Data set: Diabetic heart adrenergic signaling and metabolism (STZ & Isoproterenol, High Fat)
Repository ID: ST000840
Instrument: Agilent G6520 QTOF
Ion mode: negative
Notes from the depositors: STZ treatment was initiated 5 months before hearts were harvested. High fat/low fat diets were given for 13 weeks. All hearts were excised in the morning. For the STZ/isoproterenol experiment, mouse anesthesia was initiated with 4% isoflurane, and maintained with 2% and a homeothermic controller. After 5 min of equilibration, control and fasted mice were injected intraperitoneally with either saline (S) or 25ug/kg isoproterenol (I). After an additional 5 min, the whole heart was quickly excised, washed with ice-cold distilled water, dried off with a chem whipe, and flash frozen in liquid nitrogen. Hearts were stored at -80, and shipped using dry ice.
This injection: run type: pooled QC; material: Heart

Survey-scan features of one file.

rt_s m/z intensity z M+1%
580 825.559 8.5e2 - -
581 103.035 3.2e3 - -
581 590.231 2.9e3 1 37
581 332.952 1.3e3 - -
581 373.984 1.0e3 - -
581 503.019 9.2e2 - -
582 264.985 3.6e3 - -
582 282.950 1.6e3 - -
582 429.944 1.1e3 - -
582 429.111 1.1e3 - -
582 322.943 1.1e3 - -
582 284.948 1.1e3 - -
582 648.187 9.2e2 - -
583 378.959 2.3e3 - -
583 436.915 1.7e3 - -
583 138.049 1.7e3 - -
583 958.204 9.1e2 - -
583 469.929 8.7e2 - -
584 418.951 1.3e3 - -
584 452.989 9.4e2 - -
584 446.865 8.6e2 - -
585 330.955 4.1e3 - -
585 370.946 2.3e3 - -
585 428.903 1.1e3 - -
585 159.095 1.1e3 - -
585 142.014 9.8e2 - -
585 285.086 8.3e2 - -
585 99.001 8.2e2 - -
585 603.942 8.2e2 - -
586 388.911 1.8e3 - -
586 635.188 1.3e3 - -
587 269.954 1.9e3 - -
587 965.973 1.8e3 - -
587 328.957 1.5e3 - -
587 390.907 1.1e3 - -
587 844.544 9.0e2 - -
588 968.525 2.3e3 1 47
588 546.264 1.6e3 1 39
588 229.961 1.2e3 - -
588 484.918 9.0e2 - -
588 991.940 8.6e2 - -
588 541.122 8.4e2 - -
589 524.281 4.5e3 1 35
589 405.140 2.3e3 - -
589 335.923 1.6e3 - -
589 621.281 1.0e3 - -
589 494.872 9.9e2 - -
589 285.092 9.0e2 - -
589 446.866 8.3e2 - -
590 287.919 2.5e3 - -
590 375.916 1.1e3 - -
590 395.088 1.1e3 - -
590 441.885 1.1e3 - -
590 247.035 9.3e2 - -
590 476.911 9.2e2 - -
590 116.962 3.6e3 - -
590 907.505 2.5e3 - -
590 246.969 2.1e3 - -
590 393.882 1.6e3 - -
590 544.250 1.5e3 1 40
590 989.503 1.0e3 - -
590 542.878 9.4e2 - -
590 846.584 8.7e2 - -
591 967.521 3.7e3 - -
591 286.880 3.3e3 - -
591 176.975 3.0e3 - -
591 248.885 2.0e3 - -
591 198.954 1.7e3 - -
591 334.885 1.6e3 - -
591 156.948 1.5e3 - -
591 385.868 9.9e2 - -
591 288.880 9.4e2 - -
591 406.142 8.9e2 - -
591 138.936 8.9e2 - -
592 327.911 2.2e3 - -
592 164.971 1.8e3 - -
592 204.905 1.1e3 - -
592 458.810 1.1e3 - -
592 442.115 8.9e2 - -
592 227.189 8.8e2 - -
592 261.123 8.4e2 - -
593 125.003 3.2e3 - -
593 400.854 1.7e3 - -
593 345.877 1.5e3 - -
593 465.107 9.2e2 - -
593 929.484 9.0e2 - -
594 294.892 3.6e3 - -
594 352.849 2.5e3 - -
594 162.953 2.4e3 - -
594 304.845 2.3e3 - -
594 180.999 1.9e3 - -
594 270.932 1.3e3 - -
594 272.076 1.1e3 - -
594 886.785 9.7e2 - -
594 271.965 8.7e2 - -
594 286.957 8.5e2 - -
595 205.004 1.4e3 - -
595 908.510 1.4e3 1 43
595 289.922 1.4e3 - -
595 288.878 1.0e3 - -
595 354.846 9.6e2 - -
595 1025.482 9.2e2 - -
595 534.867 8.5e2 - -
596 161.986 2.3e3 - -
596 392.841 1.4e3 - -
596 222.924 1.4e3 - -
596 231.974 1.4e3 - -
596 182.915 1.3e3 - -
596 329.914 1.2e3 - -
596 412.803 1.0e3 - -
596 268.916 9.8e2 - -
597 204.961 2.1e3 - -
597 74.021 1.4e3 - -
597 231.972 1.4e3 - -
597 347.878 1.3e3 - -
597 208.011 1.3e3 - -
597 410.808 1.2e3 - -
597 451.837 9.4e2 - -
597 346.835 8.8e2 - -
597 284.256 8.5e2 - -
598 166.002 1.7e3 - -
598 344.837 1.6e3 - -
598 98.947 1.1e3 - -
598 458.816 8.5e2 - -
599 180.919 3.4e3 - -
599 207.059 3.0e3 - -
599 258.981 1.0e3 - -
600 238.875 2.4e3 - -
600 306.842 1.5e3 - -
600 387.874 8.6e2 - -
601 240.872 1.7e3 - -
601 364.801 1.0e3 - -
601 140.927 8.3e2 - -
602 154.937 1.2e3 - -
602 895.563 9.5e2 - -
602 186.030 9.5e2 - -
603 200.880 2.3e3 - -
604 176.036 4.5e3 - -
604 153.020 3.9e3 - -
604 198.883 3.4e3 - -
604 298.829 8.9e2 - -
605 326.097 1.1e3 - -
605 362.803 1.0e3 - -
605 832.488 8.2e2 - -
606 256.841 3.1e3 - -
606 894.563 1.8e3 - -
606 210.977 1.2e3 - -
606 260.834 1.0e3 - -
606 301.047 9.6e2 - -
606 296.830 9.3e2 - -
607 316.795 1.3e3 - -
607 205.007 1.0e3 - -
608 258.837 3.4e3 - -
609 362.799 8.9e2 - -
610 314.797 9.7e2 - -
611 188.996 3.2e3 - -
611 421.211 2.2e3 - -
611 198.951 9.9e2 - -
611 895.538 9.6e2 - -
611 519.096 8.3e2 - -
611 70.026 8.2e2 - -
612 233.992 1.2e3 - -
612 197.799 1.1e3 - -
613 190.994 1.3e3 - -
613 252.821 1.2e3 - -
613 118.964 9.9e2 - -
614 248.960 1.4e3 - -
614 152.930 1.1e3 - -
614 519.091 9.9e2 - -
614 747.482 8.3e2 - -
615 113.030 3.7e3 - -
615 114.014 2.7e3 - -
615 946.485 1.2e3 - -
615 359.824 8.6e2 - -
616 110.066 1.9e3 - -
616 250.824 1.9e3 - -
616 248.828 1.4e3 - -
617 944.485 2.6e3 - -
617 132.912 1.5e3 - -
617 355.830 1.1e3 - -
617 790.525 8.2e2 - -
618 182.000 2.5e3 - -
618 1002.441 1.1e3 - -
619 214.030 2.6e3 - -
620 360.111 1.6e3 - -
620 889.532 1.2e3 - -
620 271.992 1.1e3 - -
620 249.027 1.1e3 - -
621 235.029 4.5e3 - -
621 295.073 1.3e3 - -
622 945.480 2.7e3 - -
623 1001.438 1.6e3 - -
623 959.947 1.5e3 - -
623 367.228 1.3e3 - -
623 357.826 1.3e3 - -
623 137.029 1.1e3 - -
623 895.462 1.0e3 - -
623 1061.399 9.2e2 1 69
624 247.031 2.6e3 - -
624 702.455 1.7e3 - -
624 832.485 1.3e3 1 71
624 919.480 9.1e2 - -
625 134.890 3.7e3 - -
625 251.102 3.0e3 - -
625 824.480 1.8e3 - -
625 209.013 1.4e3 - -
625 1121.988 8.5e2 - -
626 892.461 4.6e3 - -
626 441.117 4.3e3 - -
626 283.069 2.3e3 - -
626 946.480 1.3e3 1 46
626 266.987 8.6e2 - -
627 863.532 2.1e3 - -
627 328.744 2.0e3 - -
627 274.044 1.5e3 - -
627 163.018 1.0e3 - -
627 212.831 9.1e2 - -
628 152.876 4.5e3 - -
628 443.116 2.2e3 1 35
628 208.925 1.9e3 - -
628 136.886 1.7e3 - -
628 208.836 1.6e3 - -
628 247.107 1.5e3 - -
628 1003.443 1.4e3 - -
628 325.019 1.3e3 - -
628 96.917 9.7e2 - -
628 229.074 9.3e2 - -
628 330.741 8.6e2 - -
629 701.454 3.4e3 - -
629 700.457 3.3e3 - -
629 272.784 2.5e3 - -
629 444.658 1.9e3 - -
629 502.615 1.9e3 - -
629 210.833 1.8e3 - -
629 154.873 1.6e3 - -
629 972.401 1.5e3 - -
629 442.120 1.5e3 - -
629 324.750 1.2e3 - -
629 330.909 1.2e3 - -
629 446.656 1.1e3 - -
629 249.029 1.1e3 - -
629 210.922 9.0e2 - -
629 703.471 8.9e2 - -
629 991.924 8.9e2 - -
629 564.570 8.8e2 - -
630 232.109 3.7e3 - -
630 894.462 2.2e3 - -
630 215.024 1.7e3 - -
630 926.495 1.6e3 1 52
630 562.570 1.5e3 - -
630 504.614 1.5e3 - -
630 135.024 1.4e3 - -
630 336.079 1.3e3 - -
630 198.947 1.3e3 - -
630 558.577 1.2e3 - -
630 974.401 1.2e3 - -
630 384.705 1.1e3 - -
630 701.169 1.1e3 1 37
630 345.076 1.1e3 - -
630 386.702 1.0e3 - -
630 842.536 9.4e2 - -
631 943.481 4.6e3 - -
631 914.443 3.0e3 1 61
631 893.464 2.4e3 - -
631 326.747 2.2e3 - -
631 127.037 2.1e3 - -
631 312.897 1.8e3 1 31
631 560.573 1.6e3 - -
631 500.619 1.5e3 - -
631 442.662 1.5e3 - -
631 469.085 1.2e3 - -
631 245.103 8.8e2 - -
632 258.910 4.0e3 - -
632 395.086 3.7e3 1 19
632 283.060 2.5e3 - -
632 254.026 1.7e3 - -
632 232.915 1.7e3 - -
632 871.536 1.6e3 - -
632 160.055 1.6e3 - -
632 213.048 9.4e2 - -
633 195.035 2.2e3 - -
633 254.023 2.1e3 - -
633 304.085 1.7e3 - -
633 217.109 1.0e3 - -
633 394.090 1.0e3 - -
633 790.519 9.1e2 - -
633 205.007 8.7e2 - -
634 894.560 1.7e3 - -
634 269.966 1.2e3 - -
634 160.834 9.0e2 - -
635 269.970 1.6e3 - -
635 982.537 1.5e3 - -
635 316.795 1.1e3 - -
635 152.927 9.3e2 - -
635 252.823 8.4e2 - -
636 256.841 3.4e3 - -
636 405.138 1.1e3 - -
636 260.834 9.9e2 - -
636 314.798 9.0e2 - -
636 480.711 8.6e2 - -
637 198.884 3.8e3 - -
637 258.837 3.0e3 - -
637 200.881 2.3e3 - -
637 243.058 1.3e3 - -
637 296.831 8.8e2 - -
637 422.758 8.7e2 - -
637 198.952 8.7e2 - -
638 180.919 3.3e3 - -
638 207.061 2.4e3 - -
638 306.843 1.9e3 - -
638 503.155 1.0e3 - -
638 233.995 9.8e2 - -
639 286.880 2.7e3 - -
639 176.036 2.6e3 - -
639 204.961 1.2e3 - -
639 164.970 1.0e3 - -
639 907.508 1.0e3 - -
639 288.877 8.6e2 - -
640 238.875 2.8e3 - -
640 304.846 2.7e3 - -
640 352.850 2.2e3 - -
640 167.033 1.9e3 - -
640 410.806 1.6e3 - -
640 162.952 1.5e3 - -
640 182.915 1.4e3 - -
640 968.514 1.3e3 1 48
640 334.884 1.1e3 - -
640 232.991 1.1e3 - -
640 402.795 9.9e2 - -
640 354.846 8.9e2 - -
640 458.811 8.5e2 - -
641 228.922 3.5e3 - -
641 248.885 1.7e3 - -
641 362.803 1.3e3 - -
641 400.855 1.3e3 - -
641 895.557 1.2e3 - -
641 346.834 1.1e3 - -
641 392.840 1.1e3 - -
641 412.802 1.0e3 - -
641 257.054 1.0e3 - -
641 404.792 8.6e2 - -
642 294.893 2.4e3 - -
642 344.837 1.8e3 - -
642 256.953 1.2e3 - -
642 169.000 1.1e3 - -
643 240.873 1.8e3 - -
643 72.989 1.3e3 - -
643 280.968 1.3e3 - -
643 214.946 1.2e3 - -
644 214.039 3.8e3 - -
644 190.986 2.1e3 - -
644 233.031 8.5e2 - -
645 129.011 4.3e3 - -
645 216.963 3.0e3 - -
645 222.003 1.6e3 - -
645 172.015 1.3e3 - -
646 150.992 3.3e3 - -
646 244.992 2.3e3 - -
646 144.961 1.3e3 - -
646 130.046 1.2e3 - -
646 306.992 1.1e3 - -
646 274.918 9.2e2 - -
647 922.591 3.3e3 1 61
647 168.957 2.4e3 - -
647 208.950 2.1e3 - -
647 397.059 1.9e3 - -
647 335.021 9.0e2 - -
647 294.021 8.8e2 - -
648 143.045 1.9e3 - -
648 166.943 1.5e3 - -
648 313.039 1.4e3 - -
648 206.984 1.3e3 - -
649 215.046 2.0e3 - -
649 364.801 1.1e3 - -
650 894.546 1.7e3 - -
650 468.766 8.7e2 - -
651 383.101 3.4e3 1 21
651 967.513 9.5e2 - -
651 260.836 9.0e2 - -
651 163.033 8.7e2 - -
652 346.838 1.0e3 - -
653 278.060 1.2e3 - -
653 1024.009 8.3e2 - -
654 279.057 3.6e3 - -
654 217.043 2.3e3 - -
654 135.037 1.1e3 - -
655 137.029 3.5e3 - -
655 286.051 1.6e3 - -
655 284.256 8.6e2 - -
655 195.036 8.5e2 - -
655 247.045 8.3e2 - -
656 240.870 1.4e3 - -
656 895.556 1.3e3 - -
656 302.043 1.3e3 - -
656 907.503 8.4e2 - -
657 174.009 2.9e3 - -
657 176.976 2.0e3 - -
657 150.016 1.6e3 - -
657 258.070 1.2e3 - -
657 180.999 1.2e3 - -
